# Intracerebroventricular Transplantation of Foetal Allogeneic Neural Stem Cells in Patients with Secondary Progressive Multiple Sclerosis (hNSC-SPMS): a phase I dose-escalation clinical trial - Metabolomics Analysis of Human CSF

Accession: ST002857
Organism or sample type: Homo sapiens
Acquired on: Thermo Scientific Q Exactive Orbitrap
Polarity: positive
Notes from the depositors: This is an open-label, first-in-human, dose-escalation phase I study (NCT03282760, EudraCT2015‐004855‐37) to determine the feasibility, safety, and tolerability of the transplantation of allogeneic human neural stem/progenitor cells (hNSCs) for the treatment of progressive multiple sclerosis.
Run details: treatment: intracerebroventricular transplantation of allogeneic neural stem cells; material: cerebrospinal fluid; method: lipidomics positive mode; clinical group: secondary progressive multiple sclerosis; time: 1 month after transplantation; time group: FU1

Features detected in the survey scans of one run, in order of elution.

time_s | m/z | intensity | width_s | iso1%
139 | 523.188 | 2.6e6 | 6 | 46
139 | 489.146 | 1.6e6 | 10 | 41
139 | 507.095 | 1.4e6 | 6 | 36
139 | 547.224 | 1.2e6 | 6 | 44
139 | 501.086 | 1.2e6 | 6 | 46
139 | 359.028 | 1.2e6 | 6 | 24
139 | 484.151 | 9.6e5 | 6 | -
139 | 475.094 | 9.4e5 | 6 | 43
139 | 447.099 | 9.3e5 | 6 | 37
139 | 433.138 | 9.2e5 | 6 | 28
139 | 486.146 | 8.7e5 | 6 | 41
139 | 467.125 | 8.4e5 | 6 | 25
139 | 341.016 | 6.9e5 | 7 | 24
139 | 545.120 | 6.1e5 | 6 | 57
139 | 487.167 | 5.7e5 | 6 | 35
139 | 391.090 | 5.0e5 | 6 | 23
139 | 605.178 | 4.1e5 | 6 | 47
139 | 326.964 | 3.9e5 | 6 | 25
141 | 642.209 | 2.8e6 | 6 | 54
141 | 690.140 | 2.3e6 | 10 | 58
141 | 401.075 | 4.6e5 | 6 | 37
142 | 628.194 | 1.8e8 | 6 | 60
142 | 669.220 | 1.9e7 | 7 | 59
142 | 633.149 | 7.7e6 | 6 | 55
142 | 611.168 | 7.5e6 | 6 | 55
142 | 593.157 | 5.1e6 | 6 | 53
142 | 241.074 | 3.0e6 | 6 | -
142 | 649.123 | 2.2e6 | 6 | 60
142 | 577.126 | 5.7e5 | 6 | -
142 | 242.073 | 4.1e5 | 6 | -
142 | 578.126 | 4.0e5 | 6 | -
143 | 656.225 | 2.7e6 | 7 | 61
144 | 776.231 | 2.2e6 | 5 | 73
144 | 817.257 | 9.7e5 | 5 | -
144 | 284.295 | 6.8e5 | 14 | 23
149 | 568.191 | 1.6e7 | 5 | 52
149 | 520.139 | 2.1e6 | 8 | -
149 | 609.218 | 2.0e6 | 5 | 49
149 | 521.136 | 1.3e6 | 8 | 34
149 | 614.143 | 1.2e6 | 9 | 60
